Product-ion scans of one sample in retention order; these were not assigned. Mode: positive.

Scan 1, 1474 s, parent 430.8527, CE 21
# m/z (Th), RelativeIntensity %
106.922, 18
128.104, 19
158.964, 49
203.085, 100
270.879, 17

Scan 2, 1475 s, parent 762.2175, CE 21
# m/z (Th), RelativeIntensity %
81.081, 22
184.073, 63
427.236, 18
482.095, 19
676.182, 18
762.217, 100

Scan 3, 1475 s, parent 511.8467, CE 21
# m/z (Th), RelativeIntensity %
87.060, 83
101.083, 100
150.155, 86
158.965, 94
276.152, 88
462.260, 87

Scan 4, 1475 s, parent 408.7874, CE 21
# m/z (Th), RelativeIntensity %
160.940, 94
166.213, 77
176.951, 79
193.093, 85
215.827, 77
220.803, 83
313.380, 77
317.292, 100

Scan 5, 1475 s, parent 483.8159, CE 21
# m/z (Th), RelativeIntensity %
56.261, 81
62.291, 100
64.079, 77
68.172, 73
70.696, 75
80.471, 86
96.670, 73
188.245, 68
468.438, 86

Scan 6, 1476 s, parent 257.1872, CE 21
# m/z (Th), RelativeIntensity %
58.934, 10
58.936, 10
70.084, 10
92.919, 11
257.188, 100

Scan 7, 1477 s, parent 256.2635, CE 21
# m/z (Th), RelativeIntensity %
69.026, 1
78.894, 2
194.009, 10
196.959, 1
203.085, 10
239.992, 2
256.263, 100

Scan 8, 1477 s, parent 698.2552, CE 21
# m/z (Th), RelativeIntensity %
82.076, 17
82.957, 18
117.983, 18
216.195, 17
221.085, 35
225.043, 29
239.095, 30
299.061, 17
369.121, 29
398.163, 18
453.540, 22
502.761, 19
648.969, 17
663.741, 16
698.254, 100

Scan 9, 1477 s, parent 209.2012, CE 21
# m/z (Th), RelativeIntensity %
50.928, 2
65.966, 2
66.056, 2
149.023, 2
165.984, 2
203.085, 11
209.201, 100

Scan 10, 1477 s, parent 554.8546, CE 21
# m/z (Th), RelativeIntensity %
78.025, 21
81.881, 15
81.885, 19
165.092, 20
183.915, 17
197.999, 14
203.085, 100
309.164, 16
489.289, 18

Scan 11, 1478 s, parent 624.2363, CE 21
# m/z (Th), RelativeIntensity %
122.147, 16
146.913, 20
203.085, 100
218.775, 16
221.084, 20
225.044, 19
239.095, 34
295.104, 40
369.122, 20
607.208, 19
624.235, 39

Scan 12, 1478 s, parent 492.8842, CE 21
# m/z (Th), RelativeIntensity %
54.976, 15
90.059, 14
93.087, 13
96.004, 14
102.128, 70
157.910, 14
158.964, 69
203.085, 100
253.060, 14
255.259, 13
291.731, 15
329.762, 16
377.843, 13
382.468, 13
396.220, 17
492.883, 41

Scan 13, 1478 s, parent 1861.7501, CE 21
# m/z (Th), RelativeIntensity %
150.565, 85
178.241, 85
185.566, 88
192.640, 91
203.478, 81
248.816, 92
310.221, 91
316.399, 99
558.383, 90
1854.067, 100

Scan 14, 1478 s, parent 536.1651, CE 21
# m/z (Th), RelativeIntensity %
203.085, 100
250.163, 14
281.051, 16
299.062, 25
415.037, 29
519.139, 21
536.166, 53

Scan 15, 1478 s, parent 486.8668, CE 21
# m/z (Th), RelativeIntensity %
91.860, 14
203.085, 100
324.354, 17
350.891, 19
365.056, 16
386.072, 15
387.048, 15
393.730, 14
478.455, 16

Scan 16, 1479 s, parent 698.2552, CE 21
# m/z (Th), RelativeIntensity %
202.078, 100
203.084, 17
436.986, 20
448.903, 24

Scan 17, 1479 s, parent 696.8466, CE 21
# m/z (Th), RelativeIntensity %
76.930, 17
165.068, 14
202.078, 100
368.127, 14
537.490, 19

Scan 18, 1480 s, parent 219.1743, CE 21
# m/z (Th), RelativeIntensity %
144.910, 6
156.921, 7
159.925, 7
172.161, 8
202.078, 29
216.922, 7
219.174, 100

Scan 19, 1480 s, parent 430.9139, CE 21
# m/z (Th), RelativeIntensity %
98.984, 13
118.944, 16
143.827, 13
158.964, 34
198.798, 13
202.078, 100
203.083, 13
275.165, 11

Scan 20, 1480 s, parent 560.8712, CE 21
# m/z (Th), RelativeIntensity %
108.061, 24
113.117, 22
158.965, 40
202.078, 100
220.934, 24
381.257, 26
424.897, 31
505.846, 28

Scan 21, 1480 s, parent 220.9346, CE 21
# m/z (Th), RelativeIntensity %
86.930, 20
89.040, 14
90.977, 100
101.882, 15
161.096, 21
165.054, 18
193.123, 17
202.078, 93
203.085, 37
209.821, 19
220.934, 33

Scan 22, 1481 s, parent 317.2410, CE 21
# m/z (Th), RelativeIntensity %
65.905, 16
102.128, 51
103.106, 15
169.136, 16
202.078, 100
205.113, 16
250.958, 14
299.164, 18

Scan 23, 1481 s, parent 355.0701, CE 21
# m/z (Th), RelativeIntensity %
73.047, 22
75.931, 9
91.031, 9
202.078, 70
203.085, 10
285.010, 20
355.070, 100

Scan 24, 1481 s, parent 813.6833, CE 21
# m/z (Th), RelativeIntensity %
202.077, 100
232.239, 18
251.018, 19
392.930, 23
442.674, 21
452.115, 23
491.665, 24
495.327, 20
530.155, 21
577.215, 21
579.810, 21
637.949, 18

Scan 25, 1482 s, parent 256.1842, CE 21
# m/z (Th), RelativeIntensity %
54.006, 2
122.959, 2
183.080, 2
194.010, 9
214.249, 2
249.195, 2
256.184, 100

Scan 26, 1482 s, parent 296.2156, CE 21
# m/z (Th), RelativeIntensity %
69.977, 6
80.942, 5
90.977, 11
121.006, 5
125.108, 27
129.113, 6
161.903, 6
165.953, 5
203.085, 45
207.185, 45
238.830, 6
251.259, 5
296.215, 100

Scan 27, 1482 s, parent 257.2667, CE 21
# m/z (Th), RelativeIntensity %
75.902, 8
112.908, 9
185.834, 8
203.085, 74
215.077, 7
257.267, 100

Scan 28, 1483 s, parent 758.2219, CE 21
# m/z (Th), RelativeIntensity %
91.058, 3
147.880, 2
149.045, 8
159.105, 2
167.055, 2
184.073, 3
221.084, 9
225.043, 3
239.095, 10
281.051, 6
293.012, 2
295.103, 5
299.062, 34
303.723, 2
341.019, 6
344.976, 3
355.071, 11
359.028, 14
415.036, 11
429.087, 11
503.107, 12
620.974, 3
642.391, 2
758.221, 100

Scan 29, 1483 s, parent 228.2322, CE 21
# m/z (Th), RelativeIntensity %
84.106, 8
95.100, 6
228.232, 100

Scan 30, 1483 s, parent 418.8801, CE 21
# m/z (Th), RelativeIntensity %
70.085, 46
148.072, 45
156.838, 43
305.061, 43
350.892, 75
418.881, 100

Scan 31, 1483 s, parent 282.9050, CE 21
# m/z (Th), RelativeIntensity %
89.060, 18
149.959, 15
188.919, 18
203.086, 100
265.250, 16

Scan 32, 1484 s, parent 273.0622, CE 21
# m/z (Th), RelativeIntensity %
56.024, 86
101.062, 85
106.867, 77
143.961, 88
155.986, 83
179.821, 100

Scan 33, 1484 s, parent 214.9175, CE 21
# m/z (Th), RelativeIntensity %
74.097, 69
154.159, 100
183.909, 63
214.918, 98

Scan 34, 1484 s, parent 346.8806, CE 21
# m/z (Th), RelativeIntensity %
80.948, 100
90.943, 20
138.024, 18
165.026, 20
185.006, 21
301.984, 16

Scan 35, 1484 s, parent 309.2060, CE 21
# m/z (Th), RelativeIntensity %
50.019, 51
239.088, 54
309.207, 100

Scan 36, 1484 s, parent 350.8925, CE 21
# m/z (Th), RelativeIntensity %
203.085, 100
235.130, 15
243.818, 16
247.306, 14
265.222, 15
294.935, 16
294.958, 14
350.893, 26

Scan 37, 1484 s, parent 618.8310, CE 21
# m/z (Th), RelativeIntensity %
80.948, 24
98.884, 17
99.019, 19
177.231, 19
203.085, 100

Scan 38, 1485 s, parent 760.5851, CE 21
# m/z (Th), RelativeIntensity %
96.024, 15
113.009, 13
140.993, 12
145.004, 13
149.045, 31
167.083, 13
184.074, 40
203.085, 82
239.096, 16
281.052, 41
282.053, 14
299.062, 100
300.063, 36
355.071, 20
357.067, 29
359.029, 35
361.029, 25
417.035, 16
431.088, 25
505.106, 21
717.642, 15
760.585, 21

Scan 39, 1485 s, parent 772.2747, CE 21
# m/z (Th), RelativeIntensity %
102.877, 39
115.967, 36
174.973, 40
262.271, 44
427.115, 39
441.144, 43
539.256, 41
772.276, 100

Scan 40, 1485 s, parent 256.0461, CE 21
# m/z (Th), RelativeIntensity %
95.933, 6
106.121, 8
194.009, 68
230.218, 8
256.046, 100

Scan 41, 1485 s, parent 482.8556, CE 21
# m/z (Th), RelativeIntensity %
59.898, 96
75.077, 78
80.948, 100
132.980, 81
190.043, 82
230.184, 88
346.882, 80

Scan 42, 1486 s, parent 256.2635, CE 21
# m/z (Th), RelativeIntensity %
52.902, 2
177.021, 1
194.009, 10
203.085, 7
204.181, 1
250.098, 1
256.263, 100

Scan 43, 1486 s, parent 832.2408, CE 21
# m/z (Th), RelativeIntensity %
100.919, 8
121.113, 7
149.045, 11
180.167, 6
181.927, 7
239.095, 10
263.760, 7
281.051, 20
299.061, 9
355.070, 67
359.028, 8
367.356, 6
415.036, 20
429.088, 12
435.017, 6
543.306, 8
558.484, 7
707.888, 6
832.239, 100

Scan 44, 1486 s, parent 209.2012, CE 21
# m/z (Th), RelativeIntensity %
72.991, 2
76.877, 2
131.153, 2
154.919, 2
165.824, 2
209.201, 100

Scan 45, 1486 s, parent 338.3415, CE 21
# m/z (Th), RelativeIntensity %
62.954, 15
64.951, 15
79.490, 20
338.341, 100

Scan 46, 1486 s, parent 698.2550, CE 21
# m/z (Th), RelativeIntensity %
135.954, 14
203.085, 100
221.085, 26
269.126, 13
290.146, 16
502.736, 14

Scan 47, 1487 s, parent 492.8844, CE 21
# m/z (Th), RelativeIntensity %
94.126, 14
98.876, 13
101.124, 15
102.128, 100
109.075, 12
113.839, 15
143.866, 14
158.964, 60
248.802, 14
277.875, 13
288.922, 16
314.272, 16
356.909, 25
492.884, 38

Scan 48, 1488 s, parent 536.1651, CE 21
# m/z (Th), RelativeIntensity %
177.013, 29
187.206, 32
191.161, 28
299.061, 68
332.004, 32
439.768, 29
536.164, 100

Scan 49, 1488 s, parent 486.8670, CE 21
# m/z (Th), RelativeIntensity %
68.026, 77
87.028, 71
87.058, 75
103.936, 82
107.046, 82
190.985, 87
211.039, 74
267.285, 77
336.398, 79
350.891, 100
416.858, 74
455.399, 79

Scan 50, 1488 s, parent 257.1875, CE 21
# m/z (Th), RelativeIntensity %
118.000, 10
144.883, 11
196.793, 10
203.086, 60
257.188, 100

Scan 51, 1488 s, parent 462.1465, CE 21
# m/z (Th), RelativeIntensity %
56.996, 100
59.957, 83
66.955, 89
147.068, 82
289.838, 89

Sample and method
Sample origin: Homo sapiens; human cytomegalovirus
Acquired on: Thermo Orbitrap Exploris 240
Sample: strain: primary human foreskin fibroblasts (HFF); treatment: HCMV infection with phosphonoacetic acid; material: cultured primary fibroblast cells; dose: 100 ug/mL; time: 72 hours post infection; method: positive mode, reversed phase C18
Study: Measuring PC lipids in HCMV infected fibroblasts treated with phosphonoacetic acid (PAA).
